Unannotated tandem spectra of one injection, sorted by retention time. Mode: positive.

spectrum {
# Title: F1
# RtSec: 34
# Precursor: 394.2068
| mz | Abund |
| ---: | ---: |
| 140.0681 | 999 |
| 141.0728 | 109 |
| 195.1123 | 100 |
| 209.0746 | 46 |
| 306.1553 | 40 |
| 293.0932 | 36 |
| 276.0825 | 35 |
| 299.1045 | 31 |
| 237.1078 | 30 |
| 333.1923 | 29 |
| 149.0292 | 27 |
| 120.0786 | 27 |
| 332.0821 | 27 |
| 142.0714 | 26 |
}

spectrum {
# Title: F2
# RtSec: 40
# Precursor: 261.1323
| mz | Abund |
| ---: | ---: |
| 261.1308 | 999 |
| 123.0815 | 176 |
| 132.1021 | 102 |
| 84.0460 | 101 |
| 122.0719 | 80 |
| 86.0961 | 79 |
| 259.1177 | 78 |
| 111.0443 | 64 |
| 137.0405 | 64 |
| 209.1208 | 64 |
| 101.0630 | 60 |
| 117.0491 | 56 |
| 115.0778 | 55 |
| 125.0587 | 55 |
}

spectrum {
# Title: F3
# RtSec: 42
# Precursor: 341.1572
| mz | Abund |
| ---: | ---: |
| 236.1024 | 999 |
| 282.1082 | 641 |
| 218.0929 | 585 |
| 181.0604 | 490 |
| 220.1074 | 403 |
| 264.1002 | 398 |
| 341.1562 | 386 |
| 135.0566 | 321 |
| 238.0824 | 248 |
| 153.0668 | 246 |
| 192.0782 | 225 |
| 196.1133 | 208 |
| 220.0723 | 196 |
| 240.1091 | 194 |
}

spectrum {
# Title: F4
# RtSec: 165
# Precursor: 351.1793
| mz | Abund |
| ---: | ---: |
| 189.1025 | 999 |
| 231.1124 | 360 |
| 162.0914 | 212 |
| 190.1059 | 199 |
| 172.0771 | 113 |
| 351.1761 | 100 |
| 232.1151 | 82 |
| 160.0748 | 56 |
| 349.1826 | 52 |
| 147.0669 | 47 |
| 125.0038 | 47 |
| 214.0907 | 44 |
| 293.1434 | 42 |
| 188.0945 | 41 |
}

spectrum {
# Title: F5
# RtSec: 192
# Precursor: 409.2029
| mz | Abund |
| ---: | ---: |
| 391.1927 | 999 |
| 409.1999 | 430 |
| 392.1994 | 174 |
| 123.0826 | 84 |
| 407.1999 | 77 |
| 183.1143 | 64 |
| 193.0847 | 60 |
| 407.2470 | 60 |
| 209.0799 | 45 |
| 267.1164 | 45 |
| 112.9911 | 44 |
| 211.0897 | 44 |
| 195.1095 | 42 |
| 249.1233 | 42 |
}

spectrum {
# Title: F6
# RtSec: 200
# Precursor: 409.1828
| mz | Abund |
| ---: | ---: |
| 407.1884 | 999 |
| 349.1845 | 363 |
| 350.1821 | 49 |
| 361.2198 | 29 |
| 284.0139 | 21 |
}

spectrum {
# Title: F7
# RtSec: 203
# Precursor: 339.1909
| mz | Abund |
| ---: | ---: |
| 192.1016 | 999 |
| 210.1125 | 653 |
| 255.1349 | 609 |
| 339.1909 | 541 |
| 194.1177 | 412 |
| 126.0546 | 292 |
| 193.1056 | 130 |
| 211.1177 | 115 |
| 256.1397 | 76 |
| 144.1043 | 58 |
| 152.0699 | 51 |
| 164.0697 | 50 |
| 120.0820 | 49 |
| 195.1232 | 49 |
}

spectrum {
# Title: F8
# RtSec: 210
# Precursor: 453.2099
| mz | Abund |
| ---: | ---: |
| 451.2149 | 999 |
| 393.2093 | 279 |
| 453.2137 | 108 |
| 394.2155 | 37 |
}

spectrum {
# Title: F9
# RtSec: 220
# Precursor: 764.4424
| mz | Abund |
| ---: | ---: |
| 158.1175 | 999 |
| 606.3488 | 130 |
| 116.1072 | 118 |
| 83.0491 | 109 |
| 159.1205 | 91 |
| 588.3337 | 82 |
| 116.0711 | 80 |
| 115.0739 | 54 |
| 144.1028 | 42 |
| 113.0612 | 41 |
| 176.1295 | 33 |
| 570.3244 | 31 |
| 607.3470 | 27 |
| 764.4443 | 23 |
}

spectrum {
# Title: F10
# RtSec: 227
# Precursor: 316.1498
| mz | Abund |
| ---: | ---: |
| 105.0349 | 999 |
| 149.0608 | 732 |
| 159.0889 | 472 |
| 203.1008 | 469 |
| 130.0640 | 417 |
| 120.0827 | 398 |
| 133.0985 | 359 |
| 94.0654 | 337 |
| 161.0645 | 322 |
| 180.1008 | 319 |
| 96.0823 | 313 |
| 259.1307 | 310 |
| 109.0666 | 303 |
| 189.0469 | 288 |
}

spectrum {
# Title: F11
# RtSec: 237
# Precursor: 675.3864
| mz | Abund |
| ---: | ---: |
| 673.3459 | 999 |
| 89.0611 | 35 |
| 133.0866 | 26 |
}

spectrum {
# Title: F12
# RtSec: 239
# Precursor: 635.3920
| mz | Abund |
| ---: | ---: |
| 89.0613 | 999 |
| 133.0879 | 983 |
| 177.1145 | 398 |
| 87.0463 | 159 |
| 329.1596 | 117 |
| 131.0704 | 107 |
| 175.0971 | 101 |
| 221.1396 | 71 |
| 130.0869 | 58 |
| 323.1508 | 55 |
| 267.1178 | 54 |
| 351.1704 | 50 |
| 134.0903 | 49 |
| 132.0771 | 49 |
}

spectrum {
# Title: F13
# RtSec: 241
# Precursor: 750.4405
| mz | Abund |
| ---: | ---: |
| 158.1202 | 999 |
| 144.1043 | 753 |
| 572.3519 | 108 |
| 159.1234 | 96 |
| 116.1091 | 93 |
| 83.0509 | 85 |
| 574.3312 | 80 |
| 145.1079 | 71 |
| 115.0772 | 70 |
| 116.0729 | 63 |
| 102.0932 | 60 |
| 732.4277 | 59 |
| 127.0774 | 50 |
| 377.2029 | 48 |
}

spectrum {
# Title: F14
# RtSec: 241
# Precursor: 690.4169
| mz | Abund |
| ---: | ---: |
| 130.0883 | 999 |
| 305.1797 | 411 |
| 137.0982 | 383 |
| 123.0823 | 352 |
| 156.1040 | 305 |
| 127.0772 | 255 |
| 363.2235 | 196 |
| 381.2319 | 178 |
| 249.1530 | 161 |
| 323.1888 | 161 |
| 145.0885 | 153 |
| 163.0781 | 142 |
| 267.1630 | 138 |
| 274.1678 | 129 |
}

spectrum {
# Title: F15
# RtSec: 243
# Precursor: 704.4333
| mz | Abund |
| ---: | ---: |
| 144.1045 | 999 |
| 701.4049 | 580 |
| 702.4093 | 230 |
| 102.0934 | 111 |
| 145.1076 | 84 |
| 127.0781 | 68 |
| 542.3420 | 68 |
| 102.0569 | 56 |
| 137.0984 | 41 |
| 305.1808 | 39 |
| 170.1206 | 39 |
| 123.0826 | 36 |
| 130.0885 | 28 |
| 101.0619 | 28 |
}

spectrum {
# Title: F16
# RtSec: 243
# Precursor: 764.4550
| mz | Abund |
| ---: | ---: |
| 158.1204 | 999 |
| 144.1044 | 127 |
| 116.1092 | 122 |
| 588.3478 | 98 |
| 159.1232 | 96 |
| 606.3589 | 82 |
| 133.0884 | 69 |
| 83.0510 | 67 |
| 116.0729 | 55 |
| 570.3369 | 47 |
| 115.0773 | 42 |
| 127.0785 | 36 |
| 589.3501 | 35 |
| 89.0616 | 34 |
}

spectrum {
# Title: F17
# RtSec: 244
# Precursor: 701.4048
| mz | Abund |
| ---: | ---: |
| 144.1044 | 999 |
| 701.4047 | 576 |
| 102.0935 | 127 |
| 130.0885 | 122 |
| 127.0776 | 115 |
| 102.0575 | 64 |
| 145.1075 | 60 |
| 83.0509 | 53 |
| 542.3406 | 50 |
| 170.1200 | 44 |
| 137.0989 | 41 |
| 123.0822 | 38 |
| 305.1806 | 34 |
| 363.2220 | 32 |
}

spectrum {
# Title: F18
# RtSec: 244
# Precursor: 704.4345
| mz | Abund |
| ---: | ---: |
| 144.1047 | 999 |
| 701.4059 | 426 |
| 130.0890 | 200 |
| 702.4095 | 177 |
| 127.0779 | 141 |
| 102.0936 | 103 |
| 83.0515 | 83 |
| 145.1086 | 76 |
| 102.0576 | 56 |
| 123.0820 | 48 |
| 288.1843 | 43 |
| 305.1800 | 42 |
| 137.0988 | 41 |
| 542.3410 | 40 |
}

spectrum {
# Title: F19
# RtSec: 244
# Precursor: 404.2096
| mz | Abund |
| ---: | ---: |
| 404.2096 | 999 |
| 401.7008 | 105 |
| 391.2022 | 98 |
| 401.2014 | 71 |
| 89.0614 | 68 |
| 375.2041 | 64 |
| 347.1743 | 63 |
| 305.1647 | 55 |
| 393.2179 | 53 |
| 99.0458 | 50 |
| 379.6891 | 40 |
| 233.0750 | 40 |
| 349.1893 | 38 |
| 261.1347 | 37 |
}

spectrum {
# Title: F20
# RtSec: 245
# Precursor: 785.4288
| mz | Abund |
| ---: | ---: |
| 785.4285 | 999 |
| 158.1190 | 5 |
}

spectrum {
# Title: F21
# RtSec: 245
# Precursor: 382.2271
| mz | Abund |
| ---: | ---: |
| 89.0620 | 999 |
| 133.0887 | 896 |
| 233.0752 | 656 |
| 177.1156 | 637 |
| 277.1018 | 618 |
| 180.1052 | 556 |
| 189.0472 | 536 |
| 359.1888 | 437 |
| 251.0844 | 419 |
| 207.0590 | 321 |
| 196.0883 | 293 |
| 380.2507 | 274 |
| 163.0317 | 241 |
| 145.0190 | 239 |
}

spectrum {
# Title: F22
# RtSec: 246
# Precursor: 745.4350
| mz | Abund |
| ---: | ---: |
| 745.4351 | 999 |
| 158.1208 | 209 |
| 116.1099 | 23 |
| 144.1051 | 18 |
| 83.0516 | 17 |
| 592.3799 | 14 |
| 742.4080 | 13 |
| 572.3541 | 12 |
| 116.0737 | 11 |
| 159.1244 | 10 |
| 133.0880 | 9 |
| 98.0987 | 6 |
| 115.0787 | 6 |
| 590.3649 | 6 |
}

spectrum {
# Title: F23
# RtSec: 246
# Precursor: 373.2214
| mz | Abund |
| ---: | ---: |
| 89.0622 | 999 |
| 133.0883 | 701 |
| 177.1162 | 388 |
| 87.0467 | 132 |
| 90.0662 | 61 |
| 331.1819 | 57 |
| 199.1023 | 55 |
| 123.0834 | 54 |
| 134.0918 | 53 |
| 287.1532 | 50 |
| 261.1402 | 50 |
| 217.1117 | 49 |
| 139.0782 | 44 |
| 83.0518 | 42 |
}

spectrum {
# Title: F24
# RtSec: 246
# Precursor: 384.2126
| mz | Abund |
| ---: | ---: |
| 384.2113 | 999 |
| 89.0621 | 175 |
| 381.7022 | 121 |
| 133.0883 | 102 |
| 258.1416 | 65 |
| 189.0500 | 50 |
| 233.0747 | 49 |
| 177.1170 | 47 |
| 277.1026 | 45 |
| 251.0865 | 41 |
| 207.0578 | 38 |
| 382.2075 | 33 |
| 381.2042 | 32 |
| 196.0898 | 30 |
}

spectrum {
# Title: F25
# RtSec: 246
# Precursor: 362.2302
| mz | Abund |
| ---: | ---: |
| 89.0611 | 999 |
| 133.0887 | 390 |
| 73.0315 | 256 |
| 216.1284 | 233 |
| 102.0708 | 184 |
| 80.0568 | 141 |
| 124.0811 | 102 |
| 177.1189 | 99 |
| 170.1223 | 96 |
| 198.1166 | 83 |
| 87.0461 | 80 |
| 95.0874 | 68 |
| 151.0780 | 62 |
| 97.0687 | 57 |
}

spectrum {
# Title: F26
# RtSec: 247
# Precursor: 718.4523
| mz | Abund |
| ---: | ---: |
| 130.0892 | 999 |
| 158.1209 | 820 |
| 510.3167 | 667 |
| 381.2347 | 602 |
| 127.0783 | 476 |
| 123.0833 | 396 |
| 144.1046 | 344 |
| 83.0516 | 332 |
| 289.1863 | 305 |
| 307.1964 | 240 |
| 399.2457 | 209 |
| 288.1866 | 186 |
| 325.2079 | 180 |
| 116.1096 | 178 |
}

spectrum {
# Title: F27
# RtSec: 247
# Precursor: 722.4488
| mz | Abund |
| ---: | ---: |
| 130.0894 | 999 |
| 381.2361 | 578 |
| 510.3177 | 525 |
| 127.0786 | 433 |
| 123.0836 | 376 |
| 83.0517 | 356 |
| 289.1874 | 289 |
| 144.1053 | 231 |
| 307.1976 | 194 |
| 325.2090 | 186 |
| 511.3213 | 169 |
| 193.1271 | 162 |
| 233.1591 | 158 |
| 399.2466 | 157 |
}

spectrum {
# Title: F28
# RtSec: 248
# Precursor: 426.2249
| mz | Abund |
| ---: | ---: |
| 426.2244 | 999 |
| 423.7179 | 85 |
| 423.2169 | 74 |
| 391.2017 | 52 |
| 349.1904 | 51 |
| 89.0623 | 47 |
| 393.2187 | 45 |
| 99.0472 | 44 |
| 347.1754 | 40 |
| 375.2071 | 39 |
| 133.0895 | 34 |
| 277.1023 | 30 |
| 401.2046 | 28 |
| 419.2324 | 26 |
}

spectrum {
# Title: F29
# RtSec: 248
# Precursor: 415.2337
| mz | Abund |
| ---: | ---: |
| 89.0626 | 999 |
| 391.2025 | 901 |
| 349.1926 | 877 |
| 133.0889 | 856 |
| 233.0835 | 820 |
| 393.2180 | 744 |
| 99.0472 | 639 |
| 347.1765 | 571 |
| 303.1469 | 455 |
| 331.1817 | 437 |
| 305.1628 | 429 |
| 87.0464 | 365 |
| 177.1161 | 364 |
| 111.0471 | 341 |
}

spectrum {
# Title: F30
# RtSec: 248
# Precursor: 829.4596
| mz | Abund |
| ---: | ---: |
| 829.4598 | 999 |
| 133.0886 | 8 |
}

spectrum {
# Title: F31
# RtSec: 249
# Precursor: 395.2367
| mz | Abund |
| ---: | ---: |
| 89.0623 | 999 |
| 133.0893 | 889 |
| 177.1174 | 441 |
| 87.0462 | 103 |
| 124.0842 | 93 |
| 221.1440 | 79 |
| 131.0755 | 71 |
| 391.2036 | 61 |
| 144.0791 | 60 |
| 287.1548 | 59 |
| 261.1368 | 55 |
| 305.1643 | 53 |
| 73.0313 | 50 |
| 102.0705 | 46 |
}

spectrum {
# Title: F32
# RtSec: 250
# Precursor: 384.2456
| mz | Abund |
| ---: | ---: |
| 89.0625 | 999 |
| 133.0894 | 665 |
| 73.0311 | 345 |
| 177.1157 | 195 |
| 80.0565 | 184 |
| 102.0704 | 180 |
| 124.0830 | 77 |
| 179.0052 | 77 |
| 87.0464 | 75 |
| 105.0385 | 68 |
| 348.2259 | 64 |
| 90.0660 | 54 |
| 215.0279 | 53 |
| 131.0765 | 49 |
}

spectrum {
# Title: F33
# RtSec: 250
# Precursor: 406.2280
| mz | Abund |
| ---: | ---: |
| 406.2280 | 999 |
| 89.0626 | 144 |
| 233.0813 | 109 |
| 403.7204 | 101 |
| 177.1168 | 72 |
| 133.0890 | 72 |
| 403.2209 | 47 |
| 251.0851 | 39 |
| 277.1037 | 35 |
| 207.0598 | 33 |
| 404.2199 | 29 |
| 189.0489 | 28 |
| 144.0821 | 24 |
| 218.1055 | 22 |
}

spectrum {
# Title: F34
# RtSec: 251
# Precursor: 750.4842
| mz | Abund |
| ---: | ---: |
| 158.1222 | 999 |
| 116.1105 | 246 |
| 574.3741 | 117 |
| 159.1256 | 91 |
| 83.0522 | 66 |
| 116.0742 | 58 |
| 592.3855 | 54 |
| 144.1062 | 45 |
| 115.0788 | 45 |
| 575.3765 | 37 |
| 98.0996 | 29 |
| 127.0789 | 27 |
}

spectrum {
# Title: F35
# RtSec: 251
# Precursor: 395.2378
| mz | Abund |
| ---: | ---: |
| 133.0903 | 999 |
| 89.0628 | 716 |
| 177.1178 | 338 |
| 393.2198 | 244 |
| 315.0323 | 219 |
| 87.0461 | 205 |
| 123.0829 | 194 |
| 102.0695 | 188 |
| 83.0526 | 147 |
| 172.0476 | 140 |
| 149.1001 | 138 |
| 209.0850 | 138 |
| 156.0828 | 134 |
| 121.1037 | 132 |
}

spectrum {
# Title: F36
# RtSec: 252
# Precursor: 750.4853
| mz | Abund |
| ---: | ---: |
| 158.1225 | 999 |
| 116.1108 | 226 |
| 144.1062 | 134 |
| 159.1254 | 107 |
| 574.3761 | 103 |
| 83.0524 | 70 |
| 116.0745 | 54 |
| 592.3858 | 53 |
| 115.0789 | 50 |
| 127.0801 | 33 |
| 575.3788 | 29 |
| 572.3586 | 26 |
| 98.0999 | 24 |
}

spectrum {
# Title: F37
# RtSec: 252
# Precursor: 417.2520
| mz | Abund |
| ---: | ---: |
| 89.0628 | 999 |
| 133.0901 | 916 |
| 177.1175 | 463 |
| 144.0808 | 140 |
| 221.1455 | 103 |
| 233.0865 | 97 |
| 87.0474 | 88 |
| 131.0744 | 81 |
| 73.0309 | 70 |
| 102.0715 | 61 |
| 124.0848 | 59 |
| 90.0660 | 54 |
| 293.1588 | 53 |
| 375.2120 | 52 |
}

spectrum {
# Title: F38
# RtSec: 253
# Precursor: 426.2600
| mz | Abund |
| ---: | ---: |
| 89.0631 | 999 |
| 133.0900 | 933 |
| 177.1173 | 621 |
| 277.1050 | 412 |
| 233.0769 | 397 |
| 251.0887 | 300 |
| 403.2205 | 284 |
| 321.1336 | 196 |
| 144.0822 | 191 |
| 196.0911 | 191 |
| 189.0494 | 178 |
| 240.1188 | 150 |
| 207.0588 | 149 |
| 262.1323 | 139 |
}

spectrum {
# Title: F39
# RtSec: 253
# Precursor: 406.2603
| mz | Abund |
| ---: | ---: |
| 89.0631 | 999 |
| 133.0904 | 654 |
| 73.0312 | 221 |
| 102.0714 | 217 |
| 177.1178 | 178 |
| 124.0833 | 140 |
| 80.0578 | 137 |
| 87.0463 | 130 |
| 233.0845 | 64 |
| 111.0766 | 59 |
| 155.1051 | 53 |
| 90.0649 | 43 |
| 234.0887 | 38 |
| 251.0947 | 27 |
}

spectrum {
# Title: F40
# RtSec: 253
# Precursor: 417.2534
| mz | Abund |
| ---: | ---: |
| 89.0630 | 999 |
| 133.0905 | 879 |
| 177.1174 | 424 |
| 233.0866 | 124 |
| 221.1456 | 84 |
| 391.2071 | 81 |
| 144.0804 | 81 |
| 131.0738 | 78 |
| 124.0845 | 73 |
| 87.0476 | 71 |
| 123.0449 | 71 |
| 287.1536 | 70 |
| 123.0849 | 69 |
| 245.0554 | 67 |
}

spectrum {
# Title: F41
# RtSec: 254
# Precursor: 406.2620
| mz | Abund |
| ---: | ---: |
| 89.0629 | 999 |
| 133.0900 | 788 |
| 102.0710 | 277 |
| 177.1178 | 254 |
| 73.0315 | 178 |
| 80.0573 | 149 |
| 233.0853 | 144 |
| 131.0745 | 103 |
| 87.0479 | 97 |
| 207.0609 | 92 |
| 123.0866 | 80 |
| 179.0061 | 75 |
| 124.0834 | 73 |
| 117.0963 | 68 |
}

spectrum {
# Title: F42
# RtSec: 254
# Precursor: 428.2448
| mz | Abund |
| ---: | ---: |
| 428.2440 | 999 |
| 89.0635 | 135 |
| 425.7374 | 122 |
| 425.2358 | 107 |
| 133.0909 | 90 |
| 177.1183 | 73 |
| 426.2318 | 55 |
| 277.1040 | 45 |
| 251.0897 | 42 |
| 233.0786 | 38 |
| 144.0821 | 31 |
| 189.0485 | 28 |
| 87.0476 | 27 |
| 163.0347 | 21 |
}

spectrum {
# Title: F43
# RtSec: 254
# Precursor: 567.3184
| mz | Abund |
| ---: | ---: |
| 567.3168 | 999 |
| 564.3075 | 217 |
| 564.8099 | 121 |
| 133.0905 | 87 |
| 565.3098 | 71 |
| 89.0632 | 54 |
| 393.2220 | 43 |
| 349.1960 | 42 |
| 437.2514 | 36 |
| 305.1672 | 30 |
| 261.1398 | 27 |
| 177.1180 | 25 |
| 481.2782 | 24 |
| 155.0746 | 22 |
}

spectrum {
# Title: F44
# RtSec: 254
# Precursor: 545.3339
| mz | Abund |
| ---: | ---: |
| 133.0908 | 999 |
| 89.0634 | 731 |
| 177.1175 | 363 |
| 155.0751 | 265 |
| 542.2952 | 248 |
| 130.0905 | 221 |
| 111.0472 | 196 |
| 87.0468 | 183 |
| 137.0650 | 180 |
| 123.0853 | 176 |
| 199.1029 | 142 |
| 134.0940 | 140 |
| 195.1305 | 138 |
| 543.2919 | 136 |
}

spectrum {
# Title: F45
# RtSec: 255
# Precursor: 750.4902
| mz | Abund |
| ---: | ---: |
| 158.1234 | 999 |
| 592.3898 | 146 |
| 116.1114 | 122 |
| 159.1265 | 97 |
| 83.0528 | 80 |
| 116.0751 | 69 |
| 574.3788 | 53 |
| 593.3932 | 51 |
| 127.0801 | 48 |
| 556.3681 | 47 |
| 538.3565 | 46 |
| 115.0798 | 37 |
| 98.1006 | 31 |
}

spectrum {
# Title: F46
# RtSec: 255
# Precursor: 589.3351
| mz | Abund |
| ---: | ---: |
| 589.3322 | 999 |
| 586.3242 | 234 |
| 586.8259 | 130 |
| 587.3257 | 82 |
| 133.0903 | 61 |
| 89.0634 | 42 |
| 158.1231 | 36 |
| 393.2254 | 26 |
| 437.2513 | 25 |
| 261.1408 | 24 |
| 349.1961 | 23 |
| 587.8289 | 22 |
| 305.1674 | 22 |
| 177.1187 | 21 |
}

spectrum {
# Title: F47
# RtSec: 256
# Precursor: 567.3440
| mz | Abund |
| ---: | ---: |
| 133.0906 | 999 |
| 89.0636 | 656 |
| 177.1183 | 292 |
| 155.0754 | 239 |
| 111.0481 | 238 |
| 564.3091 | 221 |
| 564.8125 | 188 |
| 243.1306 | 151 |
| 87.0479 | 150 |
| 137.0648 | 142 |
| 287.1587 | 139 |
| 199.1040 | 117 |
| 195.1288 | 103 |
| 113.0643 | 98 |
}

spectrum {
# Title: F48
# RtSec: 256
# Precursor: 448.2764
| mz | Abund |
| ---: | ---: |
| 133.0907 | 999 |
| 89.0631 | 974 |
| 177.1182 | 652 |
| 233.0805 | 318 |
| 277.1048 | 267 |
| 144.0814 | 241 |
| 240.1197 | 178 |
| 251.0894 | 171 |
| 425.2367 | 156 |
| 166.0948 | 123 |
| 196.0937 | 122 |
| 189.0487 | 119 |
| 321.1362 | 110 |
| 131.0748 | 108 |
}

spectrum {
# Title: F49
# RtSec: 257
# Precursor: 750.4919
| mz | Abund |
| ---: | ---: |
| 158.1238 | 999 |
| 592.3914 | 135 |
| 116.1116 | 119 |
| 159.1270 | 96 |
| 83.0530 | 83 |
| 116.0755 | 67 |
| 127.0805 | 50 |
| 574.3805 | 48 |
| 593.3943 | 46 |
| 538.3585 | 45 |
| 556.3696 | 42 |
| 115.0799 | 39 |
| 98.1006 | 35 |
}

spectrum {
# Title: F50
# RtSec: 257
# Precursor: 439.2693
| mz | Abund |
| ---: | ---: |
| 133.0910 | 999 |
| 89.0636 | 939 |
| 177.1187 | 433 |
| 144.0818 | 145 |
| 102.0723 | 123 |
| 221.1435 | 121 |
| 131.0751 | 86 |
| 80.0573 | 68 |
| 124.0862 | 67 |
| 435.2417 | 64 |
| 347.1789 | 56 |
| 437.2515 | 52 |
| 305.1676 | 51 |
| 391.2109 | 49 |
}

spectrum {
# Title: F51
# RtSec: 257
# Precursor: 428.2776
| mz | Abund |
| ---: | ---: |
| 89.0637 | 999 |
| 133.0907 | 838 |
| 158.1243 | 540 |
| 177.1185 | 391 |
| 102.0717 | 331 |
| 83.0525 | 268 |
| 124.0865 | 266 |
| 87.0489 | 221 |
| 116.1123 | 197 |
| 159.1287 | 180 |
| 425.2389 | 149 |
| 73.0322 | 144 |
| 116.0750 | 127 |
| 267.1294 | 114 |
}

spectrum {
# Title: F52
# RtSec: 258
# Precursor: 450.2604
| mz | Abund |
| ---: | ---: |
| 450.2601 | 999 |
| 133.0920 | 205 |
| 89.0638 | 170 |
| 447.2511 | 146 |
| 447.7527 | 116 |
| 177.1192 | 56 |
| 448.2509 | 49 |
| 233.0795 | 46 |
| 277.1071 | 38 |
| 144.0839 | 32 |
| 99.0496 | 32 |
| 189.0509 | 29 |
| 425.2368 | 28 |
| 221.1479 | 25 |
}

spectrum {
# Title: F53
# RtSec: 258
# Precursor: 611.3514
| mz | Abund |
| ---: | ---: |
| 611.3499 | 999 |
| 608.3411 | 238 |
| 608.8428 | 149 |
| 609.3436 | 72 |
| 133.0913 | 60 |
| 89.0637 | 56 |
| 437.2533 | 35 |
| 393.2264 | 34 |
| 481.2821 | 27 |
| 349.1979 | 26 |
| 261.1427 | 25 |
| 305.1700 | 24 |
| 609.8481 | 23 |
| 586.3287 | 16 |
}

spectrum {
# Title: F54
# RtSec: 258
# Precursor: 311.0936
| mz | Abund |
| ---: | ---: |
| 156.0833 | 999 |
| 156.0177 | 362 |
| 108.0491 | 341 |
| 311.0932 | 165 |
| 92.0536 | 156 |
| 245.1137 | 128 |
| 154.0677 | 103 |
| 218.0318 | 87 |
| 173.0657 | 81 |
| 155.0753 | 62 |
| 157.0855 | 48 |
| 230.0893 | 45 |
| 141.0593 | 38 |
| 127.0556 | 38 |
}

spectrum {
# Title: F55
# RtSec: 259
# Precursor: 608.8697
| mz | Abund |
| ---: | ---: |
| 133.0913 | 999 |
| 89.0638 | 847 |
| 437.2538 | 643 |
| 393.2258 | 540 |
| 349.1976 | 513 |
| 481.2801 | 467 |
| 305.1696 | 461 |
| 261.1416 | 390 |
| 311.0937 | 333 |
| 586.3278 | 275 |
| 177.1200 | 274 |
| 217.1126 | 226 |
| 155.0762 | 224 |
| 525.3082 | 211 |
}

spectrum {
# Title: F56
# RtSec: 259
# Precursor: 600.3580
| mz | Abund |
| ---: | ---: |
| 133.0913 | 999 |
| 437.2526 | 776 |
| 393.2256 | 719 |
| 481.2817 | 694 |
| 89.0641 | 663 |
| 305.1703 | 539 |
| 261.1414 | 499 |
| 349.1992 | 496 |
| 177.1190 | 367 |
| 217.1145 | 292 |
| 525.3121 | 281 |
| 155.0765 | 181 |
| 111.0486 | 180 |
| 87.0483 | 173 |
}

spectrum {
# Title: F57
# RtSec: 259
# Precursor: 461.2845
| mz | Abund |
| ---: | ---: |
| 133.0917 | 999 |
| 89.0641 | 877 |
| 177.1196 | 495 |
| 144.0831 | 164 |
| 102.0724 | 80 |
| 221.1464 | 73 |
| 435.2386 | 71 |
| 124.0862 | 69 |
| 134.0948 | 67 |
| 87.0485 | 64 |
| 80.0583 | 59 |
| 375.2144 | 58 |
| 73.0320 | 55 |
| 331.1435 | 51 |
}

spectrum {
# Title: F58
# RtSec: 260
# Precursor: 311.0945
| mz | Abund |
| ---: | ---: |
| 156.0838 | 999 |
| 108.0493 | 380 |
| 156.0182 | 367 |
| 92.0538 | 204 |
| 311.0945 | 137 |
| 154.0678 | 119 |
| 245.1145 | 103 |
| 173.0662 | 99 |
| 218.0325 | 84 |
| 157.0863 | 61 |
| 155.0759 | 61 |
| 230.0898 | 50 |
| 141.0598 | 44 |
| 127.0564 | 44 |
}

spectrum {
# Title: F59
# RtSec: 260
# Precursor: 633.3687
| mz | Abund |
| ---: | ---: |
| 633.3651 | 999 |
| 630.3570 | 217 |
| 630.8583 | 123 |
| 631.3597 | 68 |
| 133.0921 | 58 |
| 89.0642 | 45 |
| 393.2267 | 30 |
| 437.2550 | 26 |
| 177.1198 | 21 |
| 481.2832 | 21 |
| 305.1697 | 19 |
| 631.8615 | 19 |
| 349.1982 | 18 |
| 261.1424 | 16 |
}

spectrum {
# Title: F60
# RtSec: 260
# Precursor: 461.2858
| mz | Abund |
| ---: | ---: |
| 133.0918 | 999 |
| 89.0640 | 817 |
| 177.1204 | 414 |
| 102.0717 | 128 |
| 131.0760 | 104 |
| 221.1472 | 102 |
| 144.0826 | 102 |
| 419.2424 | 83 |
| 233.0871 | 79 |
| 130.0919 | 79 |
| 73.0319 | 77 |
| 437.2569 | 67 |
| 87.0491 | 66 |
| 124.0850 | 65 |
}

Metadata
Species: Homo sapiens
Acquired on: maXis
Study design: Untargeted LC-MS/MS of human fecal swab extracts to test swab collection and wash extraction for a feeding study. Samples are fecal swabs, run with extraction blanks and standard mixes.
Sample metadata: extract: 90% ethanol, resuspended in 50% methanol; material: feces (swab extract); method: C18 RP-UHPLC, positive ESI, Bruker maXis Impact HD
Dataset: feeding study
